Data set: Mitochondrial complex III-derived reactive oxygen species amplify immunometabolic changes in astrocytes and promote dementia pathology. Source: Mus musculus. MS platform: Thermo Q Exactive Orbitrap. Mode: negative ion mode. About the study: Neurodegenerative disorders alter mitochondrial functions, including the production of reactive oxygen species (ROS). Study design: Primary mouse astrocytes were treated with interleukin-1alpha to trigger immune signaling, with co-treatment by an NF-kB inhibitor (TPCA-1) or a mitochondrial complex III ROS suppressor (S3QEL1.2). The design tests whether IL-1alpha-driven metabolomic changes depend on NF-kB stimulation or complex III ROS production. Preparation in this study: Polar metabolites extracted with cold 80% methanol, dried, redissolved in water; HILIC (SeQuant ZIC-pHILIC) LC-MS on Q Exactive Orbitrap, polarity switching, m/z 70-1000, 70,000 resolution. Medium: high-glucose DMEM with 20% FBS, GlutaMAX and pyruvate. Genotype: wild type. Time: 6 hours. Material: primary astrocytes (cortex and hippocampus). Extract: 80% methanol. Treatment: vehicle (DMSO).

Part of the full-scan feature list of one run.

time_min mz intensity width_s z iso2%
1.88 363.209 5.0e4 13 - -
1.88 388.253 4.6e4 13 - -
1.88 155.866 3.9e4 17 - -
1.88 323.125 3.6e4 5 - -
1.88 357.280 3.4e4 8 - -
1.90 311.295 2.0e5 15 1 -
1.90 762.584 1.6e5 19 1 -
1.90 297.153 1.4e5 14 - -
1.90 857.518 1.2e5 14 1 -
1.90 283.110 1.2e5 12 - -
1.90 205.159 8.6e4 18 - -
1.90 319.264 8.1e4 12 - -
1.90 303.219 6.5e4 11 - -
1.90 778.563 4.8e4 15 - -
1.90 760.568 4.8e4 12 - -
1.90 293.249 4.7e4 13 - -
1.90 164.071 4.5e4 44 - -
1.90 365.267 4.2e4 10 - -
1.92 309.280 2.7e5 13 1 -
1.92 811.532 1.1e5 18 - -
1.92 789.611 8.8e4 25 1 -
1.92 341.269 8.6e4 15 - -
1.92 297.279 8.6e4 17 - -
1.92 240.059 7.0e4 21 - -
1.92 339.209 5.4e4 12 - -
1.92 717.526 4.6e4 13 - -
1.92 297.047 4.2e4 14 - -
1.94 307.264 2.9e5 15 1 -
1.94 354.247 1.5e5 15 1 -
1.94 266.119 8.6e4 14 - -
1.94 760.515 8.6e4 17 - -
1.94 356.263 7.6e4 14 - -
1.94 547.261 7.4e4 15 - -
1.94 295.093 6.6e4 8 - -
1.94 458.240 6.0e4 17 - -
1.94 160.935 4.7e4 84 - -
1.94 733.550 4.4e4 10 - -
1.94 411.239 3.7e4 10 - -
1.94 272.621 3.7e4 17 - -
1.96 259.111 3.4e5 12 2 -
1.96 761.581 3.3e5 19 - -
1.96 301.217 2.8e5 16 1 24
1.96 211.134 2.3e5 12 - -
1.96 274.124 1.5e5 13 - -
1.96 759.566 1.1e5 15 - -
1.96 301.238 5.7e4 11 - -
1.96 342.247 5.6e4 7 - -
1.96 291.233 5.4e4 12 - -
1.96 393.228 5.3e4 20 - -
1.96 763.559 3.6e4 14 - -
1.96 747.566 3.6e4 11 - -
1.98 251.202 3.3e5 13 1 -
1.98 237.124 1.7e5 126 - -
1.98 295.264 1.2e5 15 - -
1.98 239.067 5.4e4 8 - -
1.98 787.596 4.9e4 14 - -
1.98 142.014 4.7e4 127 - -
1.98 317.250 4.3e4 10 - -
2.00 307.145 3.3e5 12 1 -
2.00 277.217 3.3e5 14 1 -
2.00 279.160 1.2e5 12 - -
2.00 294.065 8.2e4 11 - -
2.00 195.089 7.5e4 297 - -
2.00 351.220 6.2e4 13 - -
2.00 272.231 6.1e4 22 - -
2.00 554.288 5.2e4 18 - -
2.00 299.222 5.0e4 14 - -
2.00 223.134 4.9e4 16 - -
2.00 116.934 4.8e4 27 - -
2.00 509.288 4.5e4 10 - -
2.00 321.243 4.1e4 6 - -
2.00 136.015 3.5e4 10 - -
2.02 447.134 1.3e5 14 - -
2.02 552.273 9.5e4 18 - -
2.02 319.228 9.2e4 13 - -
2.02 141.019 8.9e4 16 - -
2.02 281.124 7.6e4 22 - -
2.02 556.304 6.8e4 14 - -
2.02 337.236 6.1e4 17 - -
2.02 283.228 3.3e4 13 - -
2.04 249.186 3.4e5 12 1 -
2.04 299.259 2.7e5 17 1 -
2.04 195.139 1.4e5 12 - -
2.04 295.069 8.2e4 10 - -
2.04 293.212 6.1e4 16 - -
2.04 506.288 5.7e4 19 - -
2.04 215.033 4.0e4 37 - -
2.04 217.042 3.4e4 6 - -
2.04 273.092 3.3e4 17 - -
2.04 259.118 3.3e4 14 - -
2.06 528.273 1.9e5 18 1 -
2.06 353.049 1.2e5 14 - -
2.06 295.227 1.1e5 16 - -
2.06 235.170 5.2e4 10 - -
2.06 295.155 4.5e4 22 - -
2.06 145.062 4.5e4 94 - -
2.08 604.362 6.9e4 20 - -
2.08 277.181 6.5e4 12 - -
2.08 255.197 6.1e4 16 - -
2.08 399.221 4.7e4 14 - -
2.08 325.165 4.2e4 5 - -
2.08 229.054 3.8e4 9 - -
2.08 141.056 3.8e4 91 - -
2.10 269.212 3.7e5 15 1 -
2.10 225.186 2.1e5 13 1 -
2.10 277.144 1.4e5 15 - -
2.10 492.346 1.2e5 18 - -
2.10 215.038 9.2e4 8 - -
2.10 311.223 8.6e4 12 - -
2.10 339.181 7.4e4 13 - -
2.10 236.097 7.3e4 7 - -
2.10 155.071 7.2e4 16 - -
2.10 173.025 7.1e4 7 - -
2.10 225.062 6.4e4 13 - -
2.10 351.127 6.0e4 10 - -
2.10 223.170 5.4e4 12 - -
2.10 255.124 4.1e4 17 - -
2.12 213.186 3.7e5 13 1 -
2.12 628.361 5.5e4 20 - -
2.12 299.201 5.2e4 15 - -
2.12 296.044 5.1e4 13 - -
2.12 270.207 5.1e4 10 - -
2.14 293.176 2.8e5 13 1 -
2.14 602.346 2.4e5 21 1 -
2.14 626.346 5.5e4 16 - -
2.14 566.382 5.5e4 23 - -
2.14 585.360 5.2e4 15 - -
2.14 484.364 4.9e4 19 - -
2.14 113.061 4.4e4 74 - -
2.14 192.066 3.9e4 7 - -
2.14 630.377 3.3e4 20 - -
2.16 241.181 1.2e5 11 - -
2.16 313.238 8.4e4 28 - -
2.16 217.181 3.8e4 9 - -
2.16 365.139 3.5e4 10 - -
2.18 271.228 3.0e5 24 - -
2.18 197.155 7.4e4 12 - -
2.18 155.027 6.0e4 10 - -
2.18 283.191 6.0e4 12 - -
2.18 526.293 5.2e4 22 - -
2.18 241.108 4.4e4 16 - -
2.20 583.381 2.2e5 23 - -
2.20 482.294 1.8e5 21 1 -
2.20 464.314 1.0e5 26 1 -
2.20 269.139 9.0e4 15 - -
2.20 584.356 9.0e4 23 - -
2.20 538.351 6.9e4 25 - -
2.20 528.309 5.1e4 22 - -
2.20 558.334 4.9e4 22 - -
2.20 309.171 4.5e4 12 - -
2.20 259.137 4.0e4 9 - -
2.20 176.035 3.4e4 167 - -
2.22 530.301 9.5e4 21 - -
2.22 568.362 8.6e4 23 - -
2.22 578.346 8.1e4 21 - -
2.22 566.346 5.8e4 18 - -
2.22 557.327 5.2e4 22 - -
2.22 249.149 4.2e4 14 - -
2.22 181.054 4.0e4 7 - -
2.22 413.200 3.6e4 11 - -
2.24 185.154 2.3e5 14 1 -
2.24 524.278 1.2e5 22 1 -
2.24 582.343 8.1e4 23 1 -
2.24 244.137 5.4e4 11 - -
2.24 458.349 5.2e4 17 - -
2.24 341.160 4.5e4 9 - -
2.24 140.072 3.8e4 89 - -
2.24 179.046 3.8e4 25 - -
2.26 462.299 9.2e4 24 1 -
2.26 401.087 8.3e4 12 - -
2.26 215.165 7.0e4 15 - -
2.26 227.165 5.8e4 14 - -
2.26 584.383 4.1e4 22 - -
2.26 460.289 3.3e4 24 - -
2.28 230.997 3.9e5 11 1 -
2.28 367.064 3.2e5 11 1 -
2.28 500.278 2.5e5 22 1 -
2.28 552.330 1.9e5 22 1 -
2.28 478.294 1.2e5 24 1 -
2.28 480.310 1.0e5 22 1 -
2.28 385.075 3.3e4 10 - -
2.30 556.325 1.8e5 24 - -
2.30 540.331 9.8e4 20 - -
2.30 315.254 8.6e4 27 - -
2.30 165.030 4.7e4 30 - -
2.30 166.066 3.6e4 129 - -
2.30 183.139 3.5e4 20 - -
2.33 436.283 1.2e5 25 - -
2.33 239.092 3.7e4 14 - -
2.35 213.149 2.0e5 14 1 -
2.35 169.123 7.4e4 15 - -
2.35 243.196 6.2e4 14 - -
2.35 285.207 6.1e4 31 - -
2.35 232.994 3.7e4 10 - -
2.35 132.868 3.7e4 108 - -
2.39 526.315 7.2e4 21 1 -
2.39 253.144 6.4e4 13 - -
2.39 293.645 4.6e4 16 - -
2.39 437.287 3.4e4 20 - -
2.41 452.278 7.0e4 27 1 -
